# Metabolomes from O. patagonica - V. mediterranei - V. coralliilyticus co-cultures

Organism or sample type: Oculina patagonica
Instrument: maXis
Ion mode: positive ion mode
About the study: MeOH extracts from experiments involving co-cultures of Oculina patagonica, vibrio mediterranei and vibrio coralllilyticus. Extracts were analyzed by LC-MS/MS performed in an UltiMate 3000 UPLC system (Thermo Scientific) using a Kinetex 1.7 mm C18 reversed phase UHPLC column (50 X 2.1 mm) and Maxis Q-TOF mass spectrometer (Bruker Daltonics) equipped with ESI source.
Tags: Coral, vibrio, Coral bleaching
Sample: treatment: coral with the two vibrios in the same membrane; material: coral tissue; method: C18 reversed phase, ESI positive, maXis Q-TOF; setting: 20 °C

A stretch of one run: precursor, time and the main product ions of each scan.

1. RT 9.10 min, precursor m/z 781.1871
184.074  80,
223.061  6,
225.043  7,
226.046  5,
287.014  5,
301.059  7,
341.016  8,
342.019  8,
355.066  22,
356.067  21,
357.066  22,
358.063  4,
360.030  6,
361.023  6,
373.098  6,
430.097  5,
431.087  7,
781.189  100

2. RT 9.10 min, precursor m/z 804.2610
131.087  9,
169.097  9,
184.072  100,
185.081  18,
188.122  8,
190.886  7,
193.121  9,
235.089  7,
299.068  13,
393.201  7,
463.060  9,
468.989  7,
662.030  7,
693.398  7,
719.987  7,
746.526  7,
747.396  7,
747.492  10

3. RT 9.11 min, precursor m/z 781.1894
184.074  100,
355.070  9,
357.064  10,
358.069  4,
359.028  5,
781.196  31

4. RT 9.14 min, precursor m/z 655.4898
109.063  4,
115.118  4,
121.100  5,
126.021  5,
147.994  4,
153.089  3,
172.034  3,
184.069  3,
189.126  2,
261.218  3,
279.219  3,
326.256  3,
352.312  2,
357.219  3,
477.365  11,
545.504  3,
653.512  3,
655.492  100

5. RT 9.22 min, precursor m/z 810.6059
184.072  100,
185.076  12,
217.099  6,
228.027  5,
261.057  7,
274.259  5,
307.188  5,
321.103  5,
332.997  5,
400.948  5,
460.281  8,
469.226  5,
483.146  5,
488.360  6,
535.277  5,
571.519  6,
632.555  10,
793.607  13

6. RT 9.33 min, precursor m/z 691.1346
98.921  7,
147.994  7,
207.033  9,
223.065  20,
225.035  8,
225.070  8,
282.056  8,
283.071  6,
299.057  8,
301.061  8,
355.060  7,
357.062  7,
358.076  7,
410.230  7,
431.088  8,
577.498  7,
629.465  8,
691.138  100

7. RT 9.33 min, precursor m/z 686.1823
193.129  16,
207.034  23,
223.061  80,
224.060  17,
225.043  32,
266.998  34,
283.051  16,
285.008  19,
299.059  52,
300.065  39,
355.065  100,
356.070  42,
357.062  30,
359.020  17,
371.090  18,
429.086  31,
683.528  36,
684.525  32

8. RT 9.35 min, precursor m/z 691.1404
131.073  16,
148.003  31,
165.117  17,
169.051  21,
224.068  16,
225.048  18,
249.137  16,
284.053  16,
291.233  16,
322.241  19,
324.150  22,
353.089  17,
362.028  16,
412.273  15,
522.512  16,
647.522  16,
689.497  24,
691.140  100

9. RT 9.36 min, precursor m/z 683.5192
138.097  11,
182.949  12,
190.899  17,
204.125  13,
227.128  12,
275.079  12,
285.008  18,
299.134  14,
321.239  13,
339.253  13,
355.068  25,
356.066  18,
545.544  14,
626.482  14,
680.575  14,
681.476  38,
681.529  13,
683.515  100

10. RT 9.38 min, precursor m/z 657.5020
153.124  35,
183.134  41,
193.130  41,
200.149  42,
255.170  36,
272.976  35,
322.292  41,
325.030  35,
335.212  38,
339.287  42,
393.301  100,
397.267  45,
489.351  39,
517.413  40,
550.416  43,
569.412  46,
586.323  38,
655.496  39

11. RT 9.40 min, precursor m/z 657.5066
111.080  7,
119.081  5,
138.079  6,
156.104  6,
163.111  5,
163.145  9,
165.909  5,
308.221  6,
339.288  5,
393.294  10,
399.258  5,
404.206  6,
437.354  5,
477.357  16,
478.363  5,
529.395  6,
655.507  7,
657.508  100

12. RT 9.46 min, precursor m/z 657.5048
126.019  14,
143.078  16,
147.113  13,
155.109  11,
177.167  14,
225.263  13,
231.117  11,
271.173  11,
324.134  11,
403.289  17,
452.273  13,
453.022  14,
477.342  15,
570.497  26,
640.495  13,
654.481  12,
655.516  14,
657.502  100

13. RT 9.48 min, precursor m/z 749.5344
111.056  21,
153.095  19,
217.077  18,
217.126  19,
233.117  22,
283.087  17,
315.187  19,
331.193  57,
349.282  19,
354.005  18,
355.231  34,
369.236  28,
383.268  18,
385.272  64,
386.236  18,
387.255  62,
388.253  24,
401.265  100

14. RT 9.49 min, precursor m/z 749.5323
147.999  21,
233.109  22,
275.267  18,
301.249  19,
331.179  61,
332.207  44,
355.222  52,
356.229  18,
369.245  22,
371.239  22,
385.264  59,
387.245  100,
388.254  33,
389.473  18,
401.271  38,
437.158  21,
555.409  20,
659.254  22

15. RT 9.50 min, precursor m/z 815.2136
149.043  24,
167.049  17,
221.085  31,
225.041  34,
239.093  59,
240.091  19,
266.997  48,
285.005  33,
299.062  59,
300.059  16,
326.960  12,
355.068  100,
356.067  23,
357.067  40,
359.029  25,
361.021  15,
415.036  15,
416.038  15

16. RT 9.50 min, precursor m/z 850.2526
223.064  24,
225.044  13,
281.051  15,
285.008  16,
286.010  11,
299.061  32,
341.018  9,
355.070  100,
356.068  26,
357.069  8,
359.026  29,
360.026  15,
371.097  40,
373.094  9,
429.083  13,
431.085  9,
445.121  9,
445.136  10

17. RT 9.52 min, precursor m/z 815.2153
147.064  18,
184.072  20,
207.031  18,
222.088  14,
239.092  36,
242.059  14,
267.004  15,
281.053  26,
285.004  15,
299.060  66,
300.058  29,
341.011  16,
355.067  100,
356.068  49,
359.029  39,
394.239  14,
415.034  23,
416.039  22

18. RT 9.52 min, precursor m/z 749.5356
149.998  19,
169.046  14,
184.076  17,
217.118  41,
240.905  17,
262.252  13,
311.257  14,
317.174  35,
331.187  100,
332.193  25,
341.213  17,
371.257  21,
383.264  27,
385.269  20,
387.253  56,
388.255  38,
389.255  17,
401.262  49

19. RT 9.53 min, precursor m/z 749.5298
233.113  16,
262.231  16,
315.188  36,
315.294  17,
317.171  28,
331.187  100,
332.142  15,
332.192  52,
341.197  16,
345.214  23,
355.230  17,
368.991  19,
371.243  16,
373.237  18,
385.275  24,
387.243  50,
401.262  37,
749.519  23

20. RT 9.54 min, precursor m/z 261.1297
137.079  14,
142.051  9,
162.906  11,
243.132  10,
259.115  6,
261.128  100

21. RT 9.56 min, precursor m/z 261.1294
148.097  12,
203.067  9,
217.117  5,
220.068  10,
220.096  7,
232.864  5,
239.961  7,
261.130  100

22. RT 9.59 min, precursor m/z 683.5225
125.096  17,
135.115  19,
151.146  20,
182.158  18,
187.156  17,
209.050  18,
233.128  16,
250.062  16,
355.193  18,
393.301  34,
416.339  16,
597.442  19,
637.463  24,
638.486  19,
642.545  16,
681.517  33,
681.592  17,
683.522  100

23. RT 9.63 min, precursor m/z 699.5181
195.118  16,
217.118  100,
218.122  17,
227.205  17,
231.134  16,
275.260  18,
325.234  17,
331.188  96,
332.196  32,
333.240  24,
345.202  16,
349.279  26,
351.245  29,
370.177  18,
387.249  73,
388.268  25,
491.370  17,
558.483  36

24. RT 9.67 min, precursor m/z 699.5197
101.071  7,
148.004  7,
151.983  8,
211.095  7,
217.123  7,
229.948  11,
293.175  10,
299.053  7,
300.252  8,
303.174  9,
331.185  100,
333.227  7,
335.256  16,
349.259  8,
363.307  8,
371.265  13,
384.235  9,
387.255  23

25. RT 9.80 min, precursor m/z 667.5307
148.011  27,
184.079  15,
247.197  15,
266.996  18,
277.267  14,
299.122  15,
322.035  14,
371.256  14,
382.302  16,
401.256  30,
434.225  22,
450.364  13,
586.832  15,
598.617  18,
622.023  22,
629.577  13,
665.522  100,
667.522  45

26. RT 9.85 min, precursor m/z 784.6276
111.081  8,
135.121  6,
184.074  61,
259.240  15,
276.268  100,
277.271  33,
294.277  19,
328.320  13,
394.375  7,
424.374  14,
575.550  6,
586.564  18,
587.562  7,
588.569  6,
588.607  6,
604.555  21,
604.610  6,
766.630  7

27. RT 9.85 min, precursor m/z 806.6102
104.108  7,
108.079  8,
184.072  47,
189.166  6,
189.997  6,
197.981  6,
276.266  8,
364.045  6,
446.202  6,
472.123  6,
523.195  6,
536.408  6,
584.946  8,
612.566  9,
621.486  15,
641.524  6,
739.346  6,
806.609  100

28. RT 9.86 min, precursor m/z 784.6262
101.094  18,
133.100  21,
137.091  16,
147.114  17,
177.164  21,
184.073  100,
193.194  19,
206.130  18,
276.268  97,
277.271  41,
310.314  17,
328.324  57,
329.339  18,
424.392  26,
586.553  33,
587.578  32,
604.571  40,
766.620  21

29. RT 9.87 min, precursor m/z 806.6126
133.094  15,
181.089  12,
184.074  97,
185.074  11,
222.874  10,
259.242  13,
265.103  12,
276.272  17,
277.180  15,
281.219  12,
326.231  11,
327.233  13,
365.001  12,
621.493  13,
636.514  12,
642.523  14,
649.492  11,
806.607  100

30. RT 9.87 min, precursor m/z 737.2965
126.945  17,
139.109  17,
161.097  14,
259.923  13,
262.110  14,
286.072  16,
317.167  27,
373.232  23,
394.110  12,
428.764  12,
458.254  24,
467.001  13,
569.375  100,
570.379  52,
658.276  13,
697.719  13,
706.586  14,
730.109  17

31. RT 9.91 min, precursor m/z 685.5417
126.026  12,
179.058  20,
193.085  16,
193.155  15,
236.168  12,
275.053  12,
291.188  12,
313.177  16,
349.352  20,
359.217  12,
400.205  13,
430.231  14,
490.330  12,
517.996  12,
527.420  11,
603.513  12,
629.551  13,
685.539  100

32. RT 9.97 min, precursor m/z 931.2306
147.069  11,
149.095  10,
150.104  10,
199.945  11,
224.980  11,
281.051  11,
355.075  14,
356.071  13,
357.063  17,
358.062  21,
359.071  11,
360.024  23,
361.035  12,
371.099  25,
373.105  15,
566.717  12,
849.555  11,
929.233  100

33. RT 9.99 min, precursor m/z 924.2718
223.064  24,
281.052  40,
283.034  17,
285.007  28,
299.060  58,
303.023  18,
341.017  22,
341.047  19,
343.017  19,
355.071  100,
356.070  29,
357.066  25,
359.027  48,
360.041  23,
361.041  28,
371.109  50,
429.087  41,
445.112  17

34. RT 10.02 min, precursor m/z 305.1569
112.065  12,
119.957  11,
182.868  9,
194.875  13,
200.896  11,
210.110  14,
210.883  10,
217.882  27,
222.809  8,
222.961  8,
233.874  9,
237.139  14,
243.906  14,
245.049  11,
262.882  8,
303.138  7,
303.277  8,
305.156  100

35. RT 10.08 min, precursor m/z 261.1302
95.078  100,
113.965  68,
115.966  60,
126.960  59,
133.973  56,
171.996  86,
174.036  44,
174.863  54,
174.989  49,
192.873  57,
202.861  76,
202.880  86,
210.887  61,
212.871  77,
218.125  66,
227.890  26,
228.894  62,
259.108  61

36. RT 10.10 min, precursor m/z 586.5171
115.963  15,
144.937  12,
146.090  12,
162.982  9,
173.091  12,
177.056  14,
190.900  11,
211.901  9,
250.003  13,
276.912  12,
328.100  11,
343.237  9,
427.173  9,
475.976  10,
530.532  10,
565.359  11,
583.472  9,
586.511  100

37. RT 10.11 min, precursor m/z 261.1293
106.066  17,
116.971  13,
140.916  5,
153.071  12,
189.089  13,
192.836  13,
192.874  12,
192.996  9,
202.848  8,
203.893  13,
215.890  13,
220.138  13,
220.879  10,
228.897  26,
231.892  12,
232.874  8,
238.874  12,
261.129  100

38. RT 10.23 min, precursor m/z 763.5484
174.163  26,
184.130  18,
203.099  14,
217.115  30,
233.118  15,
272.188  16,
296.995  15,
345.203  100,
346.201  40,
355.223  41,
385.264  27,
401.259  68,
402.269  24,
403.280  22,
409.012  18,
557.055  18,
577.386  18,
697.004  14

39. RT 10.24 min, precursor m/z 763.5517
203.104  22,
232.874  14,
233.108  15,
243.093  14,
254.940  25,
267.076  16,
332.205  25,
345.199  84,
346.202  50,
355.215  15,
374.242  14,
401.267  100,
402.273  14,
423.252  22,
425.159  17,
525.272  18,
760.600  14,
763.551  24

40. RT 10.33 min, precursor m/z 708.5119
331.276  10,
378.108  7,
439.197  21,
440.206  13,
441.211  8,
495.265  99,
496.268  32,
497.263  12,
551.329  75,
552.332  36,
553.346  17,
607.392  100,
608.318  12,
608.397  58,
648.388  8,
663.450  42,
664.456  21,
664.489  12

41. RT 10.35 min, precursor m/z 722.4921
495.264  17,
496.266  7,
551.327  26,
552.332  7,
607.390  15,
608.401  8,
663.456  9,
664.458  5,
685.437  100,
686.441  5

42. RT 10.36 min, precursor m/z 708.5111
439.198  13,
440.213  8,
495.265  100,
496.267  27,
497.274  8,
551.330  70,
552.331  26,
553.323  5,
607.391  61,
608.392  24,
609.404  5,
663.452  37,
664.461  13,
665.451  5

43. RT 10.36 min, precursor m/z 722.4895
439.200  4,
495.262  19,
496.264  4,
551.325  18,
552.336  7,
607.390  10,
608.392  8,
663.451  6,
664.449  4,
685.430  100,
686.432  6

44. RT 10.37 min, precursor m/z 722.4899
439.206  4,
495.265  17,
496.271  9,
551.324  20,
607.392  13,
663.460  7,
685.437  100,
686.437  6

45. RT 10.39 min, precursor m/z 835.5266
123.042  11,
132.987  11,
167.059  13,
173.077  100,
174.085  16,
335.163  10,
355.072  16,
356.074  10,
373.087  12,
401.161  12,
494.997  10,
512.906  11,
629.999  13,
637.367  10,
641.383  11,
665.507  16,
687.467  10,
757.367  14

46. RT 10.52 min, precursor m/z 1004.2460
225.060  35,
286.998  30,
299.064  66,
300.085  32,
316.179  29,
345.996  29,
355.067  57,
356.071  48,
360.024  25,
368.939  29,
446.796  40,
448.107  29,
513.010  29,
646.418  36,
691.007  31,
835.045  48,
877.033  29,
1004.252  100

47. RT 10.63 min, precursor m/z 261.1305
162.064  17,
192.877  14,
217.886  13,
230.864  9,
230.888  13,
261.131  100

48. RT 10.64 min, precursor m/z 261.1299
151.000  9,
172.990  12,
185.044  12,
192.871  7,
210.891  12,
230.856  15,
232.887  9,
247.095  8,
261.130  100

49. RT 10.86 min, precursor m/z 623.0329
115.963  13,
158.958  15,
227.931  13,
290.923  14,
332.939  13,
351.985  14,
375.954  17,
415.972  17,
455.984  15,
475.993  30,
477.995  18,
478.039  14,
478.999  15,
540.005  52,
558.023  29,
620.371  24,
621.416  25,
623.040  100

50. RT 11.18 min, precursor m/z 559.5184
136.962  15,
140.072  12,
189.059  10,
206.928  11,
218.920  11,
242.116  13,
252.986  12,
295.091  10,
333.123  13,
354.975  13,
363.009  10,
400.909  17,
405.340  11,
415.451  12,
503.318  12,
515.323  11,
523.421  11,
559.513  100

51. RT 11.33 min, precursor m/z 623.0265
103.000  20,
140.068  17,
161.018  23,
164.951  21,
183.958  22,
191.956  19,
216.937  17,
229.016  26,
388.968  17,
393.959  25,
435.953  18,
478.003  32,
479.273  18,
540.003  100,
558.009  29,
563.393  18,
590.467  18,
621.400  21

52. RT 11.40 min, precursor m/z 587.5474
109.099  15,
137.007  16,
165.021  13,
173.092  16,
178.896  13,
184.877  10,
185.891  14,
192.934  12,
221.088  16,
236.986  12,
273.043  13,
352.196  10,
401.156  14,
499.593  13,
509.295  15,
519.246  18,
522.912  13,
587.543  100

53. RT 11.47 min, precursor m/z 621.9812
158.958  29,
252.918  41,
292.915  29,
303.207  46,
326.052  30,
344.080  28,
348.973  31,
352.946  27,
358.977  37,
413.977  32,
415.963  29,
430.987  27,
477.979  61,
496.957  28,
539.997  100,
558.000  34,
573.360  34,
619.435  32

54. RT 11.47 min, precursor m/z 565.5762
158.957  9,
226.946  27,
281.290  17,
282.221  8,
282.268  100,
283.204  8,
283.276  22,
299.297  21,
309.315  14,
310.302  74,
311.315  10,
327.334  20,
367.793  8,
481.810  9,
494.976  8,
497.010  8,
522.983  8,
563.320  7

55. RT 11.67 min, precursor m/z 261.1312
137.096  14,
194.081  14,
210.843  7,
215.883  10,
219.169  13,
223.169  19,
243.912  14,
261.127  100

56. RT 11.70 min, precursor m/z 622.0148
117.090  14,
157.008  14,
158.015  13,
246.960  13,
299.177  16,
311.030  13,
333.947  18,
389.257  12,
394.041  13,
395.978  16,
421.355  15,
456.029  17,
539.986  20,
540.040  25,
540.123  15,
619.391  16,
619.475  27,
622.008  100

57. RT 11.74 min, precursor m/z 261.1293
116.969  13,
132.992  11,
135.966  15,
167.071  7,
174.125  19,
174.859  9,
179.128  15,
192.873  11,
204.132  8,
261.129  100

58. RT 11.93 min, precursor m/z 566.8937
158.964  100,
162.063  6,
172.946  12,
213.086  16,
224.974  11,
226.965  37,
301.000  15,
310.309  14,
311.313  9,
364.200  13,
483.016  13,
502.229  7,
508.304  10,
523.015  10,
528.961  13,
563.762  5,
563.948  11,
565.369  12

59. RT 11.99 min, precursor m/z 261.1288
161.117  6,
163.084  5,
173.069  6,
180.956  5,
189.135  5,
192.863  4,
202.870  4,
203.123  5,
203.881  6,
219.188  3,
259.151  11,
261.127  100

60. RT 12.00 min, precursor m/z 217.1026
133.927  17,
144.072  20,
176.102  13,
185.099  5,
217.105  100
